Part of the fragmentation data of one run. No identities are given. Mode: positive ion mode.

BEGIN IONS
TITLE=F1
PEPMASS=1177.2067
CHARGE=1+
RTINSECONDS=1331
833.2086 28
907.2518 27
953.0132 114
965.1055 34
967.0802 165
1039.1742 27
1040.1584 91
1041.1035 470
1054.1036 65
1055.2336 306
1070.2002 32
1071.0748 58
1127.9449 128
1129.1722 999
1142.9065 66
1144.9684 379
1160.3405 93
1161.1779 311
END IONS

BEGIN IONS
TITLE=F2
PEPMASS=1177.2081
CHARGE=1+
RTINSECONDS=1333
878.0813 67
906.1656 64
951.1805 24
952.2023 77
965.0856 32
966.1613 144
1039.2606 75
1040.0948 505
1053.1605 42
1054.1681 360
1070.2787 97
1127.2609 130
1128.1678 999
1142.2914 75
1143.6017 85
1144.3022 210
1159.9696 494
1160.9723 56
END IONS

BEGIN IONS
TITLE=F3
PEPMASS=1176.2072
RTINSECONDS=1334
817.1537 36
877.1097 55
891.0984 22
905.3564 22
951.1730 118
965.2570 123
1039.0864 502
1053.1892 233
1055.0868 22
1068.5850 28
1069.2476 64
1088.0088 39
1127.1375 999
1140.6304 23
1141.3711 126
1143.1472 381
1159.0615 308
1160.5095 25
END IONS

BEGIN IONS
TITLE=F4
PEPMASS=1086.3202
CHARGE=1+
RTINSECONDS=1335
282.0066 250
355.1379 761
356.2478 508
415.2028 243
429.1176 995
430.1284 461
503.2209 295
504.2331 627
726.2642 239
784.6655 390
821.1068 206
983.3041 480
999.1850 253
1037.3724 339
1038.3842 999
1052.4945 940
1057.1021 200
1068.7213 388
END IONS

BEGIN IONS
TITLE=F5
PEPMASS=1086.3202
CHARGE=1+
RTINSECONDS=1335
341.3159 279
355.0592 571
371.1031 318
429.0577 999
503.1591 632
519.1980 184
801.4244 234
981.3154 232
982.2371 448
990.7051 180
998.4458 231
1035.7069 158
1036.7507 697
1037.4839 655
1040.9022 155
1050.0178 305
1051.4480 458
1070.3799 411
END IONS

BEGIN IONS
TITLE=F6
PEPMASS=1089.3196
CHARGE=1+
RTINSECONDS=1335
327.9661 306
342.1325 327
355.1031 948
356.1098 210
357.0367 702
358.2382 201
371.1473 389
429.0875 214
430.0556 539
503.0200 232
506.2501 196
652.1851 246
757.1172 254
802.1632 222
816.6135 342
1039.6545 839
1040.4113 990
1054.4373 999
END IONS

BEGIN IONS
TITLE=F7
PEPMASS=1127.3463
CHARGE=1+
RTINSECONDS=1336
536.1204 105
642.5287 65
654.7612 78
786.7960 51
831.1382 81
892.4305 105
906.1537 124
923.6190 139
951.1056 72
952.0402 195
965.9438 331
968.6730 116
1039.1969 356
1040.0164 999
1069.7249 76
1079.3326 59
1091.6324 62
1110.9098 171
END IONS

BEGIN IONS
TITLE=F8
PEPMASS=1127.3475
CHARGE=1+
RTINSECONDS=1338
697.2350 62
736.5737 51
740.0837 70
778.6642 72
831.1324 115
843.7683 55
862.8501 58
891.1456 203
905.1243 96
924.5533 162
965.1046 351
1039.0121 999
1067.4966 66
1068.6648 69
1074.8876 139
1076.2192 53
1103.0989 80
1109.2184 217
END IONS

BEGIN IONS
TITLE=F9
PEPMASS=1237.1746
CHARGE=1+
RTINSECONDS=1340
939.1097 24
1013.0939 40
1027.0885 126
1099.0657 28
1100.1733 82
1101.1263 542
1112.9988 39
1114.1570 37
1115.1196 322
1116.8833 38
1130.1307 26
1131.2030 89
1189.0204 999
1203.0227 586
1205.0918 369
1219.8931 30
1221.0720 479
1222.2920 23
END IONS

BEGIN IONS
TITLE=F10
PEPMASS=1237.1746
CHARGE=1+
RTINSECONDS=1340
923.9293 26
1012.0658 42
1025.0485 22
1026.1517 148
1042.1552 20
1099.4739 215
1100.1028 583
1113.0798 49
1114.1198 527
1116.1417 53
1130.1957 206
1187.4833 125
1188.1440 999
1200.9932 32
1202.1514 644
1204.0790 558
1219.5151 175
1220.2728 665
END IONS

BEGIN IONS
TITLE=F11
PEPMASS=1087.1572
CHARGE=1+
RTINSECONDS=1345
967.0698 189
1054.0265 51
1055.0696 999
1055.9481 36
1070.0411 147
1071.0583 869
END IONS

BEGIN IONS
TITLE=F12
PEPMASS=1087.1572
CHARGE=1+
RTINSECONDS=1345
457.6555 20
610.9732 25
966.0721 167
1053.2719 64
1054.1644 999
1069.3120 153
1070.1257 778
END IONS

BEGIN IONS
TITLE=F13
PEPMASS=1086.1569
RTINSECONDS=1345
877.1221 36
891.0978 38
965.0502 200
998.0203 22
1025.9871 48
1052.5848 167
1053.2262 999
1069.0674 936
END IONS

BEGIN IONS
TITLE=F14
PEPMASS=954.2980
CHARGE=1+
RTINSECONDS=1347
163.0603 44
207.0692 44
223.0641 46
237.0793 999
238.0797 260
239.0760 172
281.0511 26
311.0974 46
END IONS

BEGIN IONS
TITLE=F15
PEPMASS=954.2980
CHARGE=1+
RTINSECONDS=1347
237.0908 137
238.0385 35
239.0773 23
682.2349 29
683.1970 44
903.3955 61
904.4173 441
905.2659 999
END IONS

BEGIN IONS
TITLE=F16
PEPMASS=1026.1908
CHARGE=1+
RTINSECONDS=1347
147.0655 335
149.0447 561
221.0843 527
225.0429 143
239.0950 102
281.0507 236
299.0615 103
326.9656 97
341.0174 170
400.9846 306
460.9511 367
534.9697 360
594.9366 486
608.9877 146
654.9036 306
668.9553 188
728.9226 999
742.9736 233
END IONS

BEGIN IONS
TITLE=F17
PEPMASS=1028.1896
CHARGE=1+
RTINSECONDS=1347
147.0656 412
149.0448 693
221.0844 536
281.0512 214
400.9847 205
460.9514 199
462.9498 171
534.9698 185
536.9684 224
594.9373 210
595.9373 181
596.9352 387
656.9027 265
670.9548 164
728.9244 233
729.9227 343
730.9214 999
744.9744 244
END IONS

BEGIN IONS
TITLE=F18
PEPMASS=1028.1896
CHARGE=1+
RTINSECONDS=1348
833.1298 24
905.2398 36
906.1597 139
907.1047 257
994.2123 668
995.1129 999
995.8303 29
1009.6036 27
1010.3309 98
1011.2069 122
END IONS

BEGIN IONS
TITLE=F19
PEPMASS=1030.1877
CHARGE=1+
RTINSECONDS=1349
834.1041 24
906.2094 23
907.2057 84
908.1057 233
909.0818 259
923.1993 20
995.6166 218
996.3036 967
997.1272 999
1012.0771 227
1013.1101 177
END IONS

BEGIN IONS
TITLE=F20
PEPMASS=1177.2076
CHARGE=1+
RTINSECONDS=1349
879.1675 32
953.1509 52
966.2025 30
967.1589 113
1040.2117 39
1041.1206 428
1054.6115 81
1055.2583 151
1070.7363 29
1128.4482 104
1129.1537 457
1143.0844 999
1144.4828 57
1145.2466 166
1161.0491 416
END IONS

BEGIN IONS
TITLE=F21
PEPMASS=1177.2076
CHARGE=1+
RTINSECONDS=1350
817.9775 22
877.9308 24
951.9953 47
965.1710 32
966.0055 86
1039.0519 29
1040.0348 369
1053.3101 38
1054.1749 155
1070.2711 31
1127.4448 109
1128.2015 420
1140.7386 27
1142.0607 999
1143.9442 148
1159.2732 69
1160.0682 315
END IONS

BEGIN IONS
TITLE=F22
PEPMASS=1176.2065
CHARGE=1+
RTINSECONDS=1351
831.0101 20
876.9372 55
950.9689 121
965.1046 158
1038.9963 487
1053.0372 216
1069.0436 47
1127.0463 626
1139.8755 56
1141.0760 999
1141.9628 28
1143.0522 178
1158.5688 135
1159.1914 262
END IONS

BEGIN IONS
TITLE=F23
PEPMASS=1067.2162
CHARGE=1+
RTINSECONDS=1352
281.0976 102
418.4717 102
503.0562 94
683.0354 126
743.3306 219
761.4608 109
763.5230 119
784.6393 106
797.5053 126
905.1044 643
908.1813 122
916.9037 179
979.2276 999
982.7649 104
1006.7462 93
1007.7647 250
1048.6874 560
1049.7644 631
END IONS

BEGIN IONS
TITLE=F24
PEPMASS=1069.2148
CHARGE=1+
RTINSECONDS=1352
491.2823 278
542.6450 490
590.6331 264
761.6210 315
817.3820 999
893.2501 443
907.0091 177
945.8272 670
975.5905 172
981.2675 660
995.0553 496
1010.7957 595
1011.5647 316
1032.9750 216
1053.1940 487
END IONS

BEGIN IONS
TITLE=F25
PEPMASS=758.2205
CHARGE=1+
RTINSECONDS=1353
147.0653 291
149.0447 423
207.0327 144
221.0843 461
225.0426 123
239.0943 86
266.9990 80
281.0509 999
285.0102 66
299.0616 413
326.9664 109
341.0176 738
344.9756 69
355.0696 409
359.0283 292
415.0363 500
429.0875 152
475.0026 65
END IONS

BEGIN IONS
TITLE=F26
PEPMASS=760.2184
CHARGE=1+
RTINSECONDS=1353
147.0657 349
149.0449 592
221.0844 534
225.0431 223
281.0512 999
282.0515 413
283.0485 476
299.0618 414
301.0590 201
341.0178 589
342.0183 316
343.0155 450
355.0702 305
357.0677 244
359.0285 252
415.0367 297
416.0371 221
417.0351 406
END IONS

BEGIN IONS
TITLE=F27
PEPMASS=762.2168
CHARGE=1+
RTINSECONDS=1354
147.0656 483
149.0449 779
221.0844 608
223.0808 339
281.0512 999
282.0516 774
283.0485 984
284.0489 336
299.0617 423
301.0590 391
341.0177 503
342.0182 496
343.0154 776
344.0156 374
357.0677 423
361.0261 322
417.0351 521
418.0348 355
END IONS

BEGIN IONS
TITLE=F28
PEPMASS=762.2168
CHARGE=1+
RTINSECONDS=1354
281.1390 736
282.1140 613
283.0797 639
284.0402 274
299.0410 140
300.0932 114
301.0561 115
343.0505 137
357.0886 132
429.0933 179
430.1564 364
431.1709 455
432.1157 414
503.1670 203
504.2417 535
505.1984 795
506.1037 999
507.0750 188
END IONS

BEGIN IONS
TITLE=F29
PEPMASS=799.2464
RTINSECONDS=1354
183.9857 999
738.5689 33
739.5654 132
740.5698 20
781.6364 245
END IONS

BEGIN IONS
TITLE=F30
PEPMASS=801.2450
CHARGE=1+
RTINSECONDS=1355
184.0085 999
185.0427 147
782.7099 163
END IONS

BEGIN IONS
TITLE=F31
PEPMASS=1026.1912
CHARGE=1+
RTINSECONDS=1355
147.0656 313
149.0448 522
221.0842 492
225.0429 124
239.0949 94
281.0511 222
299.0616 95
341.0176 163
400.9844 285
460.9513 315
475.0031 95
534.9698 350
594.9364 500
608.9890 162
654.9036 306
668.9558 162
728.9225 999
742.9732 248
END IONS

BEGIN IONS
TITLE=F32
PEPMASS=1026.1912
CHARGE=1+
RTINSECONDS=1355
817.0353 23
831.0963 26
904.4950 21
905.1350 284
993.1092 999
993.7646 36
1008.4835 31
1009.2320 139
END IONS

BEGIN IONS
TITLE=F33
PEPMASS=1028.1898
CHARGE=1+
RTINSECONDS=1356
147.0655 554
149.0447 912
221.0843 747
225.0435 214
281.0513 307
400.9837 320
460.9506 263
534.9710 249
536.9678 246
594.9370 327
595.9371 332
596.9334 369
656.8992 249
670.9548 211
728.9232 412
729.9235 706
730.9209 999
744.9714 224
END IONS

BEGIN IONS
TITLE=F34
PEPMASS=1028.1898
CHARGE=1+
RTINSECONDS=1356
819.0901 21
833.1108 29
905.1626 28
906.1675 98
907.1426 287
993.5657 69
994.4035 464
995.2418 999
1009.5484 22
1010.4325 102
1011.2564 155
END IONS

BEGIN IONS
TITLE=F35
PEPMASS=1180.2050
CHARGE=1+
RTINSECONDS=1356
892.8895 23
954.0139 39
954.9191 103
967.8948 57
969.0291 94
1040.8832 66
1042.0824 143
1042.9908 473
1056.3842 55
1057.1499 168
1059.0992 30
1073.0654 93
1130.1383 93
1131.0500 617
1144.1052 80
1145.0721 999
1147.0967 134
1162.9521 184
END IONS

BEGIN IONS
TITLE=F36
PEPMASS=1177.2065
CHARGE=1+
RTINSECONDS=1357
745.1190 21
953.0784 93
966.0160 41
967.0667 100
1039.1224 30
1040.1938 85
1041.1649 423
1055.1301 157
1071.3345 99
1128.9895 399
1143.0177 999
1145.2136 128
1161.1434 55
END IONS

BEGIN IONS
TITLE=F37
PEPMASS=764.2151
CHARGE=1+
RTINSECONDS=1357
147.0655 407
149.0448 626
151.0415 434
221.0841 252
223.0802 390
281.0512 409
282.0509 345
283.0483 999
284.0492 555
285.0451 444
301.0589 391
302.0593 270
343.0149 687
344.0145 429
345.0130 461
357.0674 263
419.0323 370
639.5888 764
END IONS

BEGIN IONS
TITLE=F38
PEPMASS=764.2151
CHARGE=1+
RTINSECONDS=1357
281.0370 340
282.0370 394
283.0187 904
284.0267 502
285.0298 419
301.0082 126
343.0050 156
431.0785 344
432.0685 369
433.0691 480
434.0060 261
435.0442 141
505.1204 325
506.1208 596
507.0803 999
508.0674 598
509.0868 453
639.6016 405
END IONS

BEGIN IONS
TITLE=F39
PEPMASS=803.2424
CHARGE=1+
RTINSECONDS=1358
124.9993 48
184.0732 999
185.0768 160
186.0778 84
400.9850 52
460.9543 38
714.8686 103
END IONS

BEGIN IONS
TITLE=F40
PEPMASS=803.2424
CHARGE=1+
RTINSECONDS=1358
184.0213 999
185.1068 206
186.0677 130
414.3425 29
679.5889 36
743.7094 20
759.5767 171
760.6099 98
773.9260 31
784.7013 199
785.6907 96
END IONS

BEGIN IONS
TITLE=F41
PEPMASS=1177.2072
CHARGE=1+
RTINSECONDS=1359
686.1364 20
878.0427 39
952.0779 86
966.0566 88
1039.9095 481
1053.5591 26
1054.2115 140
1055.9230 20
1069.4376 42
1070.2529 123
1128.0367 423
1141.4742 186
1142.1635 999
1144.0620 136
1160.1923 109
END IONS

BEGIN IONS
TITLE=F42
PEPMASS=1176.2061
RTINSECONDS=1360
817.0976 24
877.0809 42
891.0461 25
950.9908 127
965.1273 201
1039.0591 573
1053.0167 186
1069.1326 130
1127.0621 473
1141.0729 999
1141.8470 35
1143.1874 92
1159.0635 79
END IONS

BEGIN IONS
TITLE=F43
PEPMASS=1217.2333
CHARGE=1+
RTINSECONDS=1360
485.1608 45
510.9372 77
616.7730 74
789.5290 219
800.1570 45
813.6016 60
818.6544 999
819.2892 745
894.2238 53
910.2474 249
910.8705 141
963.5704 38
1042.0411 49
1129.3259 53
1130.2563 113
1142.4661 40
1176.5688 73
1209.0160 41
END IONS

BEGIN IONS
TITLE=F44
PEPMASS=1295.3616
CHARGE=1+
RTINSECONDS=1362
341.0565 67
355.1761 198
356.0981 94
357.1620 146
429.1200 235
430.1620 123
431.1747 116
503.1328 166
504.1488 61
505.2304 130
689.3086 69
851.8544 63
885.3758 58
1173.1875 118
1187.2942 112
1259.8170 233
1260.7841 302
1261.4412 999
END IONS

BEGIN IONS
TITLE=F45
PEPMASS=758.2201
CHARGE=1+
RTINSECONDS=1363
147.0655 240
149.0447 386
207.0322 134
221.0842 462
225.0428 191
239.0947 80
266.9990 82
281.0509 999
285.0092 67
299.0615 409
326.9655 140
341.0174 723
344.9763 91
355.0700 369
359.0283 306
415.0365 440
429.0879 156
475.0026 63
END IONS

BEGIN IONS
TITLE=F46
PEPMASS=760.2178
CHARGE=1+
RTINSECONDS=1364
147.0654 335
149.0447 592
221.0842 537
225.0427 214
281.0508 999
282.0513 450
283.0481 319
299.0614 418
341.0173 608
342.0179 366
343.0156 291
355.0695 298
356.0697 212
357.0676 182
359.0284 237
415.0362 306
416.0365 253
417.0344 267
END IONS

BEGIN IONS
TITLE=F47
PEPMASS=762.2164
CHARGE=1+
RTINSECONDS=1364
147.0655 499
149.0446 950
184.0730 443
221.0841 584
223.0804 371
281.0508 999
282.0515 711
283.0482 972
299.0612 374
301.0587 421
341.0170 463
342.0175 495
343.0152 709
344.0157 356
357.0677 356
417.0340 488
418.0337 334
638.5831 659
END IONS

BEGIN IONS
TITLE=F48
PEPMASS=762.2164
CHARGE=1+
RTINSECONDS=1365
281.0254 535
282.0156 479
283.0066 684
284.0240 217
299.0739 114
300.9381 115
342.9848 116
429.0633 133
430.0565 241
431.0703 479
432.1137 304
433.0408 149
503.2166 115
504.0781 335
505.0955 619
506.0638 758
507.0654 419
638.5657 999
END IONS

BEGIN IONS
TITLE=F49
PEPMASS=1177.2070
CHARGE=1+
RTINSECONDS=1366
685.1335 90
880.1076 96
966.2261 137
968.0539 227
1041.4189 232
1042.1575 646
1055.6233 134
1056.2477 199
1072.1578 515
1129.5945 172
1130.2186 988
1144.1809 943
1145.3827 126
1146.2118 589
1147.1669 97
1159.9979 101
1161.6566 726
1162.2899 999
END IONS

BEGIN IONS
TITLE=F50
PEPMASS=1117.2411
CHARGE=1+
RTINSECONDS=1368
262.2675 147
613.6783 116
630.5239 158
631.5073 206
907.1391 161
955.6948 310
980.2648 116
981.1683 410
993.4561 183
995.1113 868
1011.2602 215
1068.5791 189
1069.3167 999
1074.9753 151
1083.0863 441
1085.3341 335
1100.4105 370
1101.3494 436
END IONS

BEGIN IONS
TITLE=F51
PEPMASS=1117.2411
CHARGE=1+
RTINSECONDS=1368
262.3271 140
264.2938 128
611.9855 129
612.7341 566
614.7960 125
630.7062 729
792.7042 98
892.1673 201
906.1890 239
954.7471 598
980.0229 640
993.3324 206
994.2128 999
1010.2574 252
1068.2036 698
1082.3232 401
1084.1868 389
1100.1625 503
END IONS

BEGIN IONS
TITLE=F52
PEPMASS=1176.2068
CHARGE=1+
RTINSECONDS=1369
877.1781 45
951.0746 42
952.0081 57
965.1298 96
966.0878 151
1039.0331 118
1040.0656 720
1054.1232 275
1054.7598 60
1070.0334 408
1116.7673 54
1126.4878 59
1128.0424 999
1141.9174 795
1144.0913 571
1149.9482 57
1159.7112 779
1160.3253 949
END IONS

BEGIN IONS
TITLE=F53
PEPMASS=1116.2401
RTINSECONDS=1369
415.0492 79
461.0486 67
831.0068 120
891.1205 161
894.0828 113
905.1362 339
954.1479 108
979.1915 541
993.2036 999
1009.1904 68
1028.0574 274
1030.6422 72
1067.1155 757
1074.8170 69
1075.7583 78
1081.2244 382
1083.1854 382
1098.9894 843
END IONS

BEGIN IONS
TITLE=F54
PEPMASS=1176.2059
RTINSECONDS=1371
817.0723 52
876.9600 118
880.0383 52
950.7964 53
965.0239 207
1038.9868 544
1039.6418 44
1053.1119 299
1069.1284 295
1078.8794 43
1086.1365 43
1087.0110 58
1087.9883 80
1127.0569 745
1141.0519 608
1143.0699 414
1158.0569 172
1159.1082 999
END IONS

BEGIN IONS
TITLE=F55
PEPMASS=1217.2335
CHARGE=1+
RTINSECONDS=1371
560.3352 315
572.6771 435
573.3288 324
582.5132 431
864.8341 341
898.7267 835
905.0673 209
932.9346 411
951.0759 237
968.5354 277
1040.9877 332
1055.8999 345
1075.7821 250
1128.9799 713
1130.2327 999
1142.2975 220
1158.1296 814
1182.8309 315
END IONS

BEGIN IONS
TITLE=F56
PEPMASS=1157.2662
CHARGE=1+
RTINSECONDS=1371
445.0690 68
741.6399 164
748.2528 66
764.5944 97
817.3538 102
823.6522 139
824.7870 113
837.5486 78
995.7878 999
996.8021 811
1032.7020 87
1098.3507 101
1099.0488 70
1109.3914 69
1115.9658 60
1122.6403 132
1140.7494 61
1142.1250 65
END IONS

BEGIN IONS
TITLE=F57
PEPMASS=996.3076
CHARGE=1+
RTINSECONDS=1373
147.0655 40
149.0447 83
207.0326 42
221.0841 28
223.0637 55
225.0435 53
266.9987 199
281.0511 265
285.0094 193
299.0618 111
341.0174 383
355.0700 558
359.0284 160
371.1000 21
415.0380 33
429.0887 56
994.7158 999
END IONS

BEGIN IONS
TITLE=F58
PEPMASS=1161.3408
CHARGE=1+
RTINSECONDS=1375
281.3518 85
283.1755 78
327.0939 77
341.1677 189
355.0330 317
356.0831 95
429.0579 383
430.1516 251
431.1103 320
445.1076 107
503.2388 91
504.1359 68
874.7647 78
1097.1746 76
1103.0051 150
1112.0483 448
1113.1210 999
1127.2761 184
END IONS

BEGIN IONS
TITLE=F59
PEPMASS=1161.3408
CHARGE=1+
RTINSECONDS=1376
250.9551 98
280.9866 162
341.1694 60
355.1023 186
356.0877 224
429.2505 119
430.1590 290
502.9656 153
504.1197 198
577.0861 88
1073.4426 61
1096.2646 68
1110.6635 108
1112.0767 999
1112.8071 66
1126.2922 133
1136.1019 66
1142.6046 73
END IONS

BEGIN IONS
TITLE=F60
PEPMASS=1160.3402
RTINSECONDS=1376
267.0751 153
281.0681 90
340.8958 222
355.0532 635
429.1072 999
445.1812 132
503.1837 134
650.9916 83
886.0135 135
1071.6959 89
1072.3817 117
1109.2230 82
1110.6434 485
1111.4420 785
1124.2679 162
1125.4702 185
1142.1279 92
1143.3936 131
END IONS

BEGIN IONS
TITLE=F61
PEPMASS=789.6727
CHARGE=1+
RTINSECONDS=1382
184.0621 999
185.0344 211
186.0480 56
732.3441 30
770.7243 126
771.7260 157
END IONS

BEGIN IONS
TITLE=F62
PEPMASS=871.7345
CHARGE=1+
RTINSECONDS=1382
180.9523 207
184.0723 979
305.1434 215
431.1855 239
508.3500 221
580.4160 213
597.5573 265
628.2189 207
655.4214 215
677.0626 231
688.5341 999
697.3470 240
805.2404 282
825.6061 314
END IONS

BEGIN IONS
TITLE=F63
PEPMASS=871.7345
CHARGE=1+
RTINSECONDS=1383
310.3450 41
597.4288 44
633.4824 42
686.7227 51
687.8537 106
688.6389 999
752.5419 76
810.5623 49
811.6475 94
812.5981 844
813.4431 91
825.6914 156
831.0268 54
835.6411 117
836.8264 46
852.7133 82
853.7695 239
854.7603 85
END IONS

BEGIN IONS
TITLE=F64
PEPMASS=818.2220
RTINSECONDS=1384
124.9996 23
147.0654 22
149.0449 38
184.0733 999
185.0768 175
186.0776 85
221.0843 89
225.0429 21
281.0510 111
299.0617 45
341.0178 52
355.0699 267
359.0287 23
400.9850 20
415.0367 57
429.0882 29
END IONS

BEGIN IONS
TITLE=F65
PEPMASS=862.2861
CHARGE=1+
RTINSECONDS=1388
207.0330 79
223.0828 28
237.0649 999
281.0308 33
311.0970 136
341.0675 26
355.0635 91
371.0703 83
385.0775 56
429.0750 44
445.0978 64
459.1815 57
533.1435 40
607.1616 46
678.6754 53
681.1910 34
802.6625 877
803.6530 386
END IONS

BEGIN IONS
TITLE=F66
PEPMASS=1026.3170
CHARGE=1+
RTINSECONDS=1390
237.0918 113
681.1610 31
755.1875 63
976.3405 120
977.2590 999
END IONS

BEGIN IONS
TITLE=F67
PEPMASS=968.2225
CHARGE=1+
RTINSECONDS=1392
147.0657 517
149.0447 844
221.0843 844
222.0847 155
225.0429 272
239.0944 163
281.0512 288
460.9517 225
462.9485 227
534.9711 252
535.9681 247
536.9690 323
594.9359 222
595.9374 260
596.9344 508
668.9551 317
669.9553 311
670.9536 999
END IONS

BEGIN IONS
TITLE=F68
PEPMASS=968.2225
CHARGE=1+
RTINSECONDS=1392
773.1216 36
846.3318 36
847.1485 144
933.5668 22
934.4652 183
935.1984 999
950.2915 100
951.2058 502
END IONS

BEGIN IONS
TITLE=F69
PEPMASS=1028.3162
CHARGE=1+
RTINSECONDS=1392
237.0598 115
238.0344 36
311.0974 20
755.1603 24
756.1766 36
757.2507 37
978.2466 696
979.2781 999
END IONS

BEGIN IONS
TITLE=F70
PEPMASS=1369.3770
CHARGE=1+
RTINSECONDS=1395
281.1526 191
341.0404 111
342.0938 148
355.1387 388
356.0423 185
357.1458 233
429.0553 509
430.2174 370
431.0358 139
503.0330 109
505.4647 86
521.3271 87
577.9803 83
788.9230 87
1236.8580 109
1296.0316 80
1333.7666 324
1335.0486 999
END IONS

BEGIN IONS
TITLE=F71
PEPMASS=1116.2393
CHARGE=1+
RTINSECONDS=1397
757.9250 78
809.8591 81
818.2822 82
891.9708 149
906.1370 229
979.0490 161
980.1920 833
994.1755 104
1010.2357 147
1029.1328 175
1067.3661 122
1068.2490 999
1075.1052 332
1080.3409 73
1081.7125 113
1082.4580 255
1084.2264 556
1100.4359 204
END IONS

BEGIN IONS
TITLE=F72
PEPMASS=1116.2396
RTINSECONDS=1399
785.3084 148
806.2911 149
891.0587 365
893.1714 167
894.1042 329
905.1311 225
940.1376 144
953.5142 217
954.1198 195
979.3426 649
1027.1172 372
1028.0358 999
1067.3274 909
1074.9054 299
1076.0033 262
1080.5443 191
1081.3473 305
1083.1099 207
END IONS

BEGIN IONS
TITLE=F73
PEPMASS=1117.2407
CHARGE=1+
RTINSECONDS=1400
264.3118 336
491.3129 229
614.5607 501
616.8031 116
632.6312 999
794.8029 118
862.4718 109
956.8277 342
1012.2391 101
1031.1324 165
1070.1611 368
1074.8752 568
1075.8938 256
1076.9537 218
1077.9915 152
1084.2081 311
1086.2065 124
1102.2026 216
END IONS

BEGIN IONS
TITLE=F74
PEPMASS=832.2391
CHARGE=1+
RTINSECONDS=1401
118.0363 163
162.1939 199
180.9931 179
209.0121 235
221.0855 284
239.0956 157
281.0507 382
310.2164 187
355.0689 999
362.7465 186
427.7307 174
446.9113 166
567.0428 184
725.0325 224
830.4682 197
END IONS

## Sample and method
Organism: Homo sapiens
Sample: extract: modified Folch chloroform/methanol; method: LC-MS positive mode, Orbitrap Velos, CSH column; material: plasma
Dataset: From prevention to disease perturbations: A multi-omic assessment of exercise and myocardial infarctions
